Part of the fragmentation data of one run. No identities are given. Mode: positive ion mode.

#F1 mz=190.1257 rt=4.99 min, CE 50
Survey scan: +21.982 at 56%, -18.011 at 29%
dominant, above 25% of base peak: [190.127, 64.651, 85.292, 59.682, 180.616]

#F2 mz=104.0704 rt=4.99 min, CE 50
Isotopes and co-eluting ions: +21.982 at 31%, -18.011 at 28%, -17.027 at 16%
dominant, above 25% of base peak: [58.065, 78.781, 42.629]

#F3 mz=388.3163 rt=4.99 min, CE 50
dominant, above 25% of base peak: [378.513, 284.434, 291.889, 133.925, 51.128, 94.656]

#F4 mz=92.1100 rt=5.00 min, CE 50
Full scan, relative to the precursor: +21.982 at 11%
dominant, above 25% of base peak: [47.053, 92.110, 46.064, 44.049]
intermediate, 5-25%: [67.961]

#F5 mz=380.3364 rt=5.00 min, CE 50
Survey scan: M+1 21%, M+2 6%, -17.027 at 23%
dominant, above 25% of base peak: [216.287, 333.157, 85.903, 164.646, 77.998, 63.579]

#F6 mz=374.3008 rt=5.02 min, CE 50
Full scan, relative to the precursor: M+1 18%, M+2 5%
dominant, above 25% of base peak: [62.578, 60.407, 82.554, 65.017, 107.220]

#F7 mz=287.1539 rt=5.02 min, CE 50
dominant, above 25% of base peak: [177.067, 180.081, 97.005, 99.081, 119.044]

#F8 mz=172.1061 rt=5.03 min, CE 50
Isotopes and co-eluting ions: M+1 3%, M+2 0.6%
dominant, above 25% of base peak: [126.101]
intermediate, 5-25%: [109.074]
minor, below 5%: [172.107, 67.054, 137.070, 99.090, 109.101, 113.069, 85.075]

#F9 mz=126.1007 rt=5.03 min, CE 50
dominant, above 25% of base peak: [126.101, 109.074]
intermediate, 5-25%: [89.956, 99.090, 52.009]

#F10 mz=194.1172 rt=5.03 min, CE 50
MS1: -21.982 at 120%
dominant, above 25% of base peak: [135.044, 194.117, 58.065, 101.080, 64.923]

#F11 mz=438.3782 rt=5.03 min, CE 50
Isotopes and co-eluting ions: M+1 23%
dominant, above 25% of base peak: [132.181, 89.060, 164.899, 124.213, 156.730, 81.679]

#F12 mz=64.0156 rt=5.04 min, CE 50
dominant, above 25% of base peak: [42.568, 48.166, 44.295, 44.587, 47.862, 43.052, 40.450, 61.875, 49.194, 53.443, 56.966, 60.297, 55.842, 48.507, 49.356, 61.513, 42.739, 55.046]

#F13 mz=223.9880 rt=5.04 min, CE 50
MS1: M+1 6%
dominant, above 25% of base peak: [164.157, 161.086, 76.245, 121.364, 140.504, 102.193]

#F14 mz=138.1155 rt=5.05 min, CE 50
dominant, above 25% of base peak: [91.107, 92.110]
intermediate, 5-25%: [45.688]

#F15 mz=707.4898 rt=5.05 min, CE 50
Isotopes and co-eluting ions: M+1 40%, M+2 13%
dominant, above 25% of base peak: [197.536, 151.252, 390.714, 157.250, 401.493, 353.652]

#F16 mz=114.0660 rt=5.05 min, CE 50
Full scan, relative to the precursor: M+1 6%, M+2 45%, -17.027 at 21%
dominant, above 25% of base peak: [114.066, 44.050]
intermediate, 5-25%: [91.901, 82.034]

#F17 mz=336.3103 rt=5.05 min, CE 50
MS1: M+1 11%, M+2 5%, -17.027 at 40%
dominant, above 25% of base peak: [265.397, 57.042, 133.659, 152.098, 165.042]

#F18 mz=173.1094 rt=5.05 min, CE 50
dominant, above 25% of base peak: [127.105, 94.999, 58.348]

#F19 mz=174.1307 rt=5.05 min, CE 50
dominant, above 25% of base peak: [60.825]

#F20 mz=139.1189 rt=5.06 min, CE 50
dominant, above 25% of base peak: [92.110]
intermediate, 5-25%: [47.053, 139.120]
minor, below 5%: [46.064, 44.049, 42.034]

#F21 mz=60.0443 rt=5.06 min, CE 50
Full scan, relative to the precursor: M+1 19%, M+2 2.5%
dominant, above 25% of base peak: [60.044, 43.018]
minor, below 5%: [42.034]

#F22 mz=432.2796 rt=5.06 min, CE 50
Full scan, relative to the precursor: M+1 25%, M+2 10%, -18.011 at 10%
dominant, above 25% of base peak: [50.218, 103.721, 314.362, 106.447, 83.789, 106.221, 69.733, 91.628]

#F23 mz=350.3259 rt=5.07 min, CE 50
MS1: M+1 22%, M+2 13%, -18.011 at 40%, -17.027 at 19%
dominant, above 25% of base peak: [100.845, 91.111, 110.205, 61.797, 167.170, 95.048, 54.427, 58.118]

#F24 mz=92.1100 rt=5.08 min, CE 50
dominant, above 25% of base peak: [47.053, 92.110, 46.064]
intermediate, 5-25%: [44.049, 55.035]

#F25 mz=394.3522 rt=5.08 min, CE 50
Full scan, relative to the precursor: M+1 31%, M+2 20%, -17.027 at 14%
dominant, above 25% of base peak: [394.346, 309.977, 203.930, 117.113, 277.203, 56.028]

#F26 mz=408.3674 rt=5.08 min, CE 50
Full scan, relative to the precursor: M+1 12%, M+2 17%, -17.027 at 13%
dominant, above 25% of base peak: [95.012, 89.060, 84.893, 64.679, 111.281]

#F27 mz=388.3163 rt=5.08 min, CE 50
dominant, above 25% of base peak: [89.060, 65.182, 59.060, 327.504, 62.701, 60.404, 55.921, 53.791]

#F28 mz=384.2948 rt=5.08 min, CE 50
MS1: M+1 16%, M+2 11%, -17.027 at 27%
dominant, above 25% of base peak: [70.908, 372.650, 261.964, 238.279]

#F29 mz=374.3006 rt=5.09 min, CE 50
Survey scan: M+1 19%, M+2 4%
dominant, above 25% of base peak: [337.576, 66.447, 216.747, 54.297, 53.284]

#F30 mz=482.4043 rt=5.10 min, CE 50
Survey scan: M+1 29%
dominant, above 25% of base peak: [296.829, 425.087, 435.130, 473.057]

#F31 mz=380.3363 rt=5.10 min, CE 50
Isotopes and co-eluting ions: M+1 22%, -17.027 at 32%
dominant, above 25% of base peak: [66.052, 97.078, 76.062, 72.978]

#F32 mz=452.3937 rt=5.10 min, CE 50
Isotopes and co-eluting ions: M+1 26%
dominant, above 25% of base peak: [89.060, 196.102, 317.192, 106.970]

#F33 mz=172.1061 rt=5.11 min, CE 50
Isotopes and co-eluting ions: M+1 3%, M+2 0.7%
dominant, above 25% of base peak: [126.101]
intermediate, 5-25%: [109.074, 109.101, 67.054]

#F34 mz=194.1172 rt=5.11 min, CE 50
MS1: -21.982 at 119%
dominant, above 25% of base peak: [135.044, 194.117, 58.065, 107.050]

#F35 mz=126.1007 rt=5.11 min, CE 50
dominant, above 25% of base peak: [126.101, 109.075]
intermediate, 5-25%: [58.918, 84.094, 104.999]

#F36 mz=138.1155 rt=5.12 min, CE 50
dominant, above 25% of base peak: [91.107, 92.110]
intermediate, 5-25%: [47.053, 54.986, 81.896, 63.983]

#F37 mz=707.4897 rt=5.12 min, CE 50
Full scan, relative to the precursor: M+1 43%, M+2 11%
dominant, above 25% of base peak: [426.193, 272.790, 382.289, 109.074]

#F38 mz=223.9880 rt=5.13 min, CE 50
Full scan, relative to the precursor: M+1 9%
dominant, above 25% of base peak: [77.864, 221.214, 174.182]

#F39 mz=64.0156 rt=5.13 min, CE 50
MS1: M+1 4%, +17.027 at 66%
dominant, above 25% of base peak: [50.814, 41.011, 41.044]

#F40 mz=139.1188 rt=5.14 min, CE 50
dominant, above 25% of base peak: [92.110]
intermediate, 5-25%: [47.053, 139.119]
minor, below 5%: [46.064, 42.034, 44.049]

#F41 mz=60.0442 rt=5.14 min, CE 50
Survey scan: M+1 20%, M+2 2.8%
dominant, above 25% of base peak: [60.044, 43.018]
minor, below 5%: [42.034]

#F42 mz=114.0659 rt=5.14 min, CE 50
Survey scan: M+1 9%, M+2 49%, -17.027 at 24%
dominant, above 25% of base peak: [114.066, 44.049]
intermediate, 5-25%: [42.997]

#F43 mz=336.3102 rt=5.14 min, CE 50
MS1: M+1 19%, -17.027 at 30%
dominant, above 25% of base peak: [84.268]

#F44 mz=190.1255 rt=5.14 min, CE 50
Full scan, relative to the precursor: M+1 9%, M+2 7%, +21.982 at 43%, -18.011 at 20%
dominant, above 25% of base peak: [120.863, 45.409, 129.550, 43.365, 57.070, 68.471, 68.782, 72.346, 62.062]

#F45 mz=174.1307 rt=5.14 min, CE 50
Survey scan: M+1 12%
dominant, above 25% of base peak: [174.130, 71.800, 94.039, 61.014]

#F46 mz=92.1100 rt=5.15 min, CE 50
dominant, above 25% of base peak: [47.053, 92.110, 46.064]
intermediate, 5-25%: [44.049, 42.034]

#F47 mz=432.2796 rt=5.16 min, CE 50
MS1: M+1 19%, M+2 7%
dominant, above 25% of base peak: [282.594, 70.533, 68.043, 145.210, 57.487, 58.950]

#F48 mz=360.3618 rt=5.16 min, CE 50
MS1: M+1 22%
dominant, above 25% of base peak: [91.054, 58.065, 360.366, 217.470, 79.390, 252.459, 66.521, 157.622, 75.638, 67.725, 89.522, 61.412]

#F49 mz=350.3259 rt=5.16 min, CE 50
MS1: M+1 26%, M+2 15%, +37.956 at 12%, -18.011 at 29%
dominant, above 25% of base peak: [129.017, 191.934, 219.273, 123.005, 190.905, 83.929]

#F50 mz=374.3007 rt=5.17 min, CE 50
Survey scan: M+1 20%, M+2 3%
dominant, above 25% of base peak: [54.402, 57.799, 163.143, 52.161]

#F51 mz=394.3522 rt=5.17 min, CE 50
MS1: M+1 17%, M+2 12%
dominant, above 25% of base peak: [233.922, 94.788, 170.953, 146.244, 89.769]

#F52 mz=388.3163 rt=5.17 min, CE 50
dominant, above 25% of base peak: [175.817, 256.103, 316.684, 53.905]

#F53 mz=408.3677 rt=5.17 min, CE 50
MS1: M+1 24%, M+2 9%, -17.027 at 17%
dominant, above 25% of base peak: [184.251, 63.844]

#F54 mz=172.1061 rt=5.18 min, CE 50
dominant, above 25% of base peak: [126.101, 67.054]
intermediate, 5-25%: [109.101, 52.894]

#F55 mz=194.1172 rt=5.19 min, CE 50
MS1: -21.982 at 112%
dominant, above 25% of base peak: [135.044, 194.118, 58.065, 46.047]

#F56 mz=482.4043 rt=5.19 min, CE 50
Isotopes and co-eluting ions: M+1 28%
dominant, above 25% of base peak: [89.059, 94.615, 142.113, 101.434, 317.212, 94.645]

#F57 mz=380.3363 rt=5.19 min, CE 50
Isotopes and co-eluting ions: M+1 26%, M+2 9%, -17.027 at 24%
dominant, above 25% of base peak: [229.842, 124.824, 154.164, 68.900, 59.268]

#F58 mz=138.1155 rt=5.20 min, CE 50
dominant, above 25% of base peak: [91.107, 92.110]
intermediate, 5-25%: [97.120]

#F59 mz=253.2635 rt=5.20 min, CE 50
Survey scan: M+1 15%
dominant, above 25% of base peak: [253.266]
intermediate, 5-25%: [186.928, 215.758, 174.117]

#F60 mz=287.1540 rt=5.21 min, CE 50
dominant, above 25% of base peak: [177.067, 180.082, 97.005, 257.026, 76.982]

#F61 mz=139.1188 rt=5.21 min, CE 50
dominant, above 25% of base peak: [92.110]
intermediate, 5-25%: [47.053, 139.121]
minor, below 5%: [46.064, 74.087, 44.049, 121.039]

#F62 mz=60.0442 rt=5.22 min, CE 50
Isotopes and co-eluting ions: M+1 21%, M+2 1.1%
dominant, above 25% of base peak: [60.044, 43.018]
minor, below 5%: [42.034]

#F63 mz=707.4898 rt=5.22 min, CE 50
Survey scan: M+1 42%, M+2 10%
dominant, above 25% of base peak: [131.244, 80.757, 106.085]

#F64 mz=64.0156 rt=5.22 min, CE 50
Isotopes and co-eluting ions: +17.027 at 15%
dominant, above 25% of base peak: [59.670, 57.039]

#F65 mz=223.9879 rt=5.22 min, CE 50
dominant, above 25% of base peak: [138.912, 192.260, 111.042, 66.373]

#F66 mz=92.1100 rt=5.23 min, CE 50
dominant, above 25% of base peak: [47.053, 92.110, 46.064]
intermediate, 5-25%: [59.917]

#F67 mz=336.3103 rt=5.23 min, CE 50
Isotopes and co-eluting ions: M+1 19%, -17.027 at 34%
dominant, above 25% of base peak: [160.642, 50.217, 308.517, 51.241, 60.349, 74.650, 146.119]

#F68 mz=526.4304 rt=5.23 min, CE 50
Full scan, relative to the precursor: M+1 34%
dominant, above 25% of base peak: [131.879, 102.612, 240.340]

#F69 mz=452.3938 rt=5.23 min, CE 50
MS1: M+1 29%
dominant, above 25% of base peak: [374.377, 365.068, 200.647]

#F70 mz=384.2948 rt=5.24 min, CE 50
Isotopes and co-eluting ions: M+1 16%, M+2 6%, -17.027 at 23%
dominant, above 25% of base peak: [133.137, 58.991, 277.470, 54.820, 65.464]

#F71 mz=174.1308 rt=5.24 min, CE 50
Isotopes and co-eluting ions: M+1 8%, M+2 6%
dominant, above 25% of base peak: [74.225, 59.089, 97.927, 56.658]

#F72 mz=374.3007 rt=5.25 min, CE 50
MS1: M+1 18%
dominant, above 25% of base peak: [118.434, 114.288, 72.718, 90.832, 132.485, 203.327, 157.621]

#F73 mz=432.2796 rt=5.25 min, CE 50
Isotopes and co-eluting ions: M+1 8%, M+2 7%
dominant, above 25% of base peak: [109.372, 196.099, 67.818, 111.915, 109.877, 190.563, 52.622]

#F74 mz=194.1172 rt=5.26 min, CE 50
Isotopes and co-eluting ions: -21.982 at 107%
dominant, above 25% of base peak: [135.044, 194.117, 107.050, 58.065, 85.023]

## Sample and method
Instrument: Thermo Orbitrap Exploris 240
Run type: blank
Dataset: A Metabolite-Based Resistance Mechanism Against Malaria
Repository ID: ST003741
